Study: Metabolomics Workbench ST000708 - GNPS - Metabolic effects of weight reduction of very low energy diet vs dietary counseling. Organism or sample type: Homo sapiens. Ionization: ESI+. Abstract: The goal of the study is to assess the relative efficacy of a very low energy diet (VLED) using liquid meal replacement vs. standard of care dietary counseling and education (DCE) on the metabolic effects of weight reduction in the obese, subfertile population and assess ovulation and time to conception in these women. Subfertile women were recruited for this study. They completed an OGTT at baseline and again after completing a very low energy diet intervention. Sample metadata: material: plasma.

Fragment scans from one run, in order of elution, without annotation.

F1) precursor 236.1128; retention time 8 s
98.9772 / 5
113.0597 / 7
133.9717 / 11
158.0119 / 4
159.0634 / 100

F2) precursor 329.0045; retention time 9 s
80.9792 / 4
98.9855 / 100
162.9274 / 6
174.9905 / 67
176.9906 / 3
187.9270 / 3
250.9967 / 40
253.0032 / 67

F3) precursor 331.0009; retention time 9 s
92.0693 / 4
98.9828 / 82
149.0222 / 42
150.0231 / 5
176.9882 / 46
252.9977 / 48
314.1486 / 69
331.0017 / 100

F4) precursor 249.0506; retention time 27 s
114.8949 / 14
116.8876 / 19
150.9823 / 6
166.1292 / 26
166.9467 / 17
166.9548 / 100
189.0886 / 12

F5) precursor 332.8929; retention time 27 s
136.9392 / 100
234.9162 / 78
332.8897 / 20

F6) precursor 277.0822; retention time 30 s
96.9263 / 1
98.9752 / 14
112.8965 / 3
150.0693 / 1
156.9311 / 2
157.0153 / 15
158.9955 / 1
160.9028 / 1
216.9624 / 1
216.9967 / 1
217.0474 / 4
217.0761 / 1
217.1059 / 1
221.1151 / 1
228.1325 / 1
235.1709 / 1
277.0821 / 100

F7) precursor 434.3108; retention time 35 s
59.0633 / 9
69.0337 / 1
105.0655 / 1
107.0846 / 2
108.0891 / 1
111.0446 / 1
117.0652 / 1
119.0850 / 18
120.0886 / 12
121.0908 / 2
129.0473 / 1
135.0797 / 7
136.0833 / 5
137.0871 / 1
281.1350 / 1
282.1400 / 3
283.1433 / 3
297.1293 / 1
374.2442 / 1
376.2511 / 1
389.1841 / 1
404.1653 / 1
416.2067 / 3
417.2168 / 62
434.3105 / 100

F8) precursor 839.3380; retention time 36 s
425.1347 / 26
453.1669 / 100
463.3666 / 15
464.3653 / 20
839.3423 / 19

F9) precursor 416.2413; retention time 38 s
91.0557 / 3
102.1312 / 2
107.0856 / 4
115.0556 / 3
116.0604 / 2
117.0693 / 1
118.0719 / 3
119.0849 / 100
120.0890 / 59
129.0537 / 2
133.0632 / 1
135.0800 / 8
136.0857 / 4
281.1378 / 3
282.1413 / 2
296.1105 / 2
296.1230 / 2
398.2125 / 3
399.2060 / 2

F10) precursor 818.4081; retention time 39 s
119.0841 / 8
135.0799 / 4
281.1375 / 5
295.1163 / 2
331.1202 / 2
331.1438 / 2
387.1843 / 21
397.2037 / 2
404.2066 / 6
404.2430 / 4
415.2101 / 100
415.2578 / 1
432.2386 / 53
818.4033 / 12

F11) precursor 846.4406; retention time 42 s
119.0860 / 12
135.0804 / 3
281.1382 / 5
295.1096 / 3
397.1886 / 1
415.2114 / 100
425.1382 / 2
432.2363 / 52
846.4419 / 31

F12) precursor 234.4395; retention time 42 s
83.0489 / 10
86.0986 / 53
101.0616 / 2
111.0457 / 4
113.9524 / 27
131.9717 / 11
132.0698 / 3
155.0716 / 34
173.0805 / 29
174.0064 / 15
174.0215 / 3
181.1003 / 3
199.1027 / 13
217.1054 / 100
217.1319 / 20

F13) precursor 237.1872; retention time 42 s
58.0674 / 2
59.0759 / 1
86.0975 / 23
86.1213 / 1
87.1010 / 21
88.1033 / 5
98.9770 / 4
125.0633 / 1
135.1245 / 1
159.0005 / 2
159.0348 / 2
159.0461 / 1
163.0359 / 1
195.9596 / 1
237.1845 / 100

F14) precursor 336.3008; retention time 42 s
86.0975 / 13
102.1279 / 15
235.1794 / 100

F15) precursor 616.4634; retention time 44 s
59.0520 / 3
115.0859 / 1
117.0904 / 6
175.1321 / 7
175.1610 / 1
212.2346 / 1
230.2464 / 100
230.2777 / 1
233.1702 / 5
233.1818 / 1
291.2100 / 4
349.2615 / 2
407.2906 / 1
465.3513 / 1
498.1358 / 2
498.1667 / 3
557.1577 / 10
557.1862 / 2
599.4312 / 45
614.4971 / 2

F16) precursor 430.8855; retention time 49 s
98.9849 / 30
208.9526 / 21
210.9495 / 17
318.9213 / 22
320.9183 / 36
430.8871 / 100

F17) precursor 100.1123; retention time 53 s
53.0403 / 3
53.0464 / 2
54.8918 / 2
55.0572 / 100
58.0677 / 7
83.0873 / 78
100.1143 / 91

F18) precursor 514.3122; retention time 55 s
100.1124 / 15
119.0873 / 17
329.2190 / 1
395.1237 / 3
415.2013 / 4
415.2175 / 13
454.1714 / 6
514.3112 / 100

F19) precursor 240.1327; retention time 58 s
85.0419 / 33
127.0857 / 59
139.0110 / 4
163.0772 / 4
177.0444 / 4
180.9750 / 14
198.0907 / 24
240.1355 / 100

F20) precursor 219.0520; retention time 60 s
54.9878 / 11
56.9681 / 4
71.9538 / 5
82.9962 / 2
98.9762 / 100
99.0103 / 2
133.1035 / 2
158.9987 / 3
159.0058 / 3
159.0327 / 36
161.1285 / 2
203.1563 / 2

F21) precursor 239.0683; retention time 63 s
84.0797 / 48
105.0354 / 81
110.0217 / 31
110.0273 / 35
119.0837 / 8
127.0436 / 17
127.0557 / 25
134.9043 / 35
163.0677 / 18
163.0791 / 96
169.0991 / 20
197.0845 / 32
197.0921 / 100
221.1953 / 33
222.1525 / 45

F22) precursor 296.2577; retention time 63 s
57.0723 / 5
85.0502 / 1
88.0752 / 4
98.9761 / 2
101.0556 / 3
121.0249 / 4
149.0211 / 100
150.0289 / 1
161.1010 / 2
166.0021 / 4
166.0161 / 10
184.0126 / 7
194.9065 / 3
205.0740 / 3
205.0837 / 9
205.0986 / 2
223.0970 / 2
235.1703 / 3
240.0775 / 5
254.1472 / 3
254.1866 / 8
279.1588 / 28
279.1868 / 4
279.2307 / 2

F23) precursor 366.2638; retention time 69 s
88.0751 / 1
88.1131 / 100
100.1149 / 2
101.0635 / 1
139.0173 / 1
201.0484 / 1
223.1017 / 1
223.1133 / 2
240.1750 / 1
264.1591 / 1
279.0927 / 11
324.1989 / 1
331.2576 / 3
348.2856 / 2
349.2773 / 2
349.2897 / 1
366.2675 / 29

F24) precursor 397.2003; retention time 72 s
89.0625 / 13
107.0845 / 5
119.0823 / 16
129.0587 / 3
133.0832 / 8
135.0800 / 26
149.0902 / 6
163.9062 / 3
216.9517 / 20
217.1290 / 13
240.1555 / 14
256.9578 / 7
256.9770 / 18
263.1371 / 22
274.9831 / 8
276.9538 / 11
380.2869 / 18
380.3083 / 74
397.1970 / 100

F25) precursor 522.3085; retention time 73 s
166.0581 / 2
182.9927 / 18
184.0698 / 53
185.0718 / 9
185.0805 / 4
186.0720 / 33
319.1917 / 75
379.2867 / 3
463.2321 / 100

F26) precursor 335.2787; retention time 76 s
88.1176 / 4
89.0584 / 20
98.9770 / 27
149.0245 / 60
149.0482 / 37
155.0065 / 17
177.1138 / 12
180.0931 / 18
214.9581 / 40
214.9938 / 27
215.0311 / 33
216.9467 / 20
256.9623 / 100
257.0005 / 49
274.9060 / 15
274.9330 / 8
291.2374 / 31

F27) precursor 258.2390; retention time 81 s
71.0886 / 7
87.0841 / 3
89.0337 / 3
98.9720 / 16
98.9784 / 3
100.1105 / 2
106.0423 / 1
121.1042 / 2
132.0801 / 2
135.0795 / 1
137.9854 / 3
145.0978 / 3
157.0132 / 8
157.0249 / 2
165.0800 / 3
173.1244 / 4
174.1302 / 4
177.1365 / 4
198.0418 / 5
205.1218 / 4
212.2384 / 12
217.0133 / 3
217.0538 / 2
223.1658 / 5
223.1747 / 1
230.2475 / 72
240.2301 / 25
241.0994 / 2
241.1476 / 7
241.1717 / 6
241.2114 / 11
241.2220 / 10
258.2428 / 100

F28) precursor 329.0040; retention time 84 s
80.9774 / 12
98.9856 / 100
174.9891 / 46
176.9883 / 24
250.9994 / 52
252.9958 / 53
253.0063 / 7
329.0000 / 68

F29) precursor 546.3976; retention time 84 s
57.0738 / 1
71.0849 / 1
86.1027 / 1
88.1116 / 1
89.0618 / 4
100.1088 / 1
104.1019 / 1
121.0630 / 4
133.0871 / 6
165.0915 / 1
177.1145 / 2
184.0706 / 27
191.1117 / 1
209.1166 / 4
221.1410 / 1
247.1996 / 2
247.2167 / 2
271.1465 / 1
291.2311 / 8
315.1740 / 1
335.2537 / 2
403.2302 / 13
425.1472 / 2
426.1490 / 10
426.1640 / 1
426.1742 / 5
426.2087 / 2
485.3546 / 1
486.1774 / 1
486.2568 / 2
486.2848 / 1
528.3458 / 2
529.2624 / 1
529.3713 / 41
529.4038 / 6
546.3959 / 100

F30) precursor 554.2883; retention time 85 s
131.0885 / 1
159.1162 / 1
413.2675 / 100
494.1535 / 2
495.2428 / 4
508.3382 / 2
511.2325 / 3

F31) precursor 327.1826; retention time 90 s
77.0441 / 2
98.9841 / 44
146.9164 / 2
152.0664 / 6
153.0697 / 5
174.9911 / 30
215.0277 / 11
228.0920 / 2
250.9998 / 25
251.0426 / 6
266.3131 / 3
266.9749 / 1
266.9970 / 1
267.1620 / 100
267.2332 / 1
285.1811 / 4
310.2226 / 1

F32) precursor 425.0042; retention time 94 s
172.9756 / 75
244.9098 / 51
304.9115 / 100
322.9602 / 59
346.9263 / 46

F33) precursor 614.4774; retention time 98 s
89.0582 / 1
89.0762 / 1
133.0868 / 5
177.1188 / 2
223.1557 / 2
265.1609 / 2
271.2538 / 5
315.3211 / 2
415.2431 / 1
415.2604 / 3
493.2229 / 1
496.1452 / 2
555.1509 / 7
555.1750 / 8
555.2093 / 1
597.4217 / 4
597.4593 / 21
614.4844 / 100

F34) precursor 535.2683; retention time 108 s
59.0635 / 17
120.0865 / 2
183.0458 / 2
251.0477 / 5
256.9636 / 23
257.9545 / 2
274.9717 / 3
307.1118 / 4
310.8860 / 4
363.1584 / 5
363.1802 / 8
372.9366 / 2
414.9135 / 5
414.9547 / 37
414.9861 / 2
415.1248 / 3
415.1660 / 3
419.2357 / 1
474.9602 / 1
475.0263 / 1
475.0879 / 2
475.1709 / 2
475.2694 / 2
475.2867 / 2
475.3062 / 8
477.2176 / 1
491.1338 / 2
518.2531 / 2
518.2679 / 6
535.2691 / 100

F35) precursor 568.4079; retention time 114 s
104.1070 / 2
184.0718 / 12
492.3428 / 7
510.3525 / 100
568.4047 / 13

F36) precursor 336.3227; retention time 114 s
55.0582 / 6
67.0556 / 4
69.0729 / 3
81.0719 / 7
89.0621 / 2
91.0574 / 15
95.0904 / 7
100.0745 / 7
121.1019 / 13
137.1279 / 2
147.1290 / 4
151.1132 / 8
161.1267 / 7
193.1800 / 2
301.2939 / 27
319.1635 / 9
319.2834 / 30
319.2998 / 49
336.3217 / 100

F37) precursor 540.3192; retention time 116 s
104.1037 / 2
104.1081 / 16
104.1123 / 5
203.0065 / 3
206.0585 / 10
262.0815 / 6
436.1776 / 48
473.2577 / 10
473.2796 / 24
480.1435 / 15
523.2548 / 5
532.3323 / 51
540.3131 / 100

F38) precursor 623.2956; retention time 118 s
86.0959 / 1
104.1083 / 10
177.9212 / 1
184.0707 / 1
240.1021 / 1
277.9755 / 1
297.0243 / 2
324.1872 / 1
400.1553 / 2
430.1541 / 1
430.1684 / 1
448.1653 / 1
448.1863 / 2
460.1812 / 2
473.2687 / 1
492.3434 / 11
504.2008 / 3
507.2497 / 20
540.8058 / 1
546.2092 / 1
548.3087 / 1
563.1915 / 1
563.2758 / 23
564.2220 / 1
593.2286 / 1
593.2526 / 2
605.2657 / 1
605.3157 / 2
621.3176 / 1
623.2963 / 100

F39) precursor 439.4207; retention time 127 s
88.1128 / 66
89.0609 / 2
133.0854 / 3
134.0867 / 2
214.9512 / 5
239.1470 / 14
240.1524 / 13
256.9964 / 2
258.9614 / 1
267.2888 / 5
284.2989 / 1
285.2929 / 5
318.9956 / 2
319.1949 / 19
319.2265 / 1
352.3206 / 5
376.3062 / 1
379.1893 / 2
379.2315 / 6
421.2884 / 3
422.3559 / 19
439.4254 / 100

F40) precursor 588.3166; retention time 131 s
100.1136 / 16
244.9939 / 1
295.1924 / 1
377.0908 / 4
425.3320 / 2
433.1189 / 1
433.1525 / 23
468.1554 / 30
468.1948 / 1
484.0913 / 1
489.2023 / 1
528.1184 / 1
528.2116 / 5
528.2285 / 1
532.2609 / 2
532.2979 / 1
586.5014 / 1
588.3199 / 100
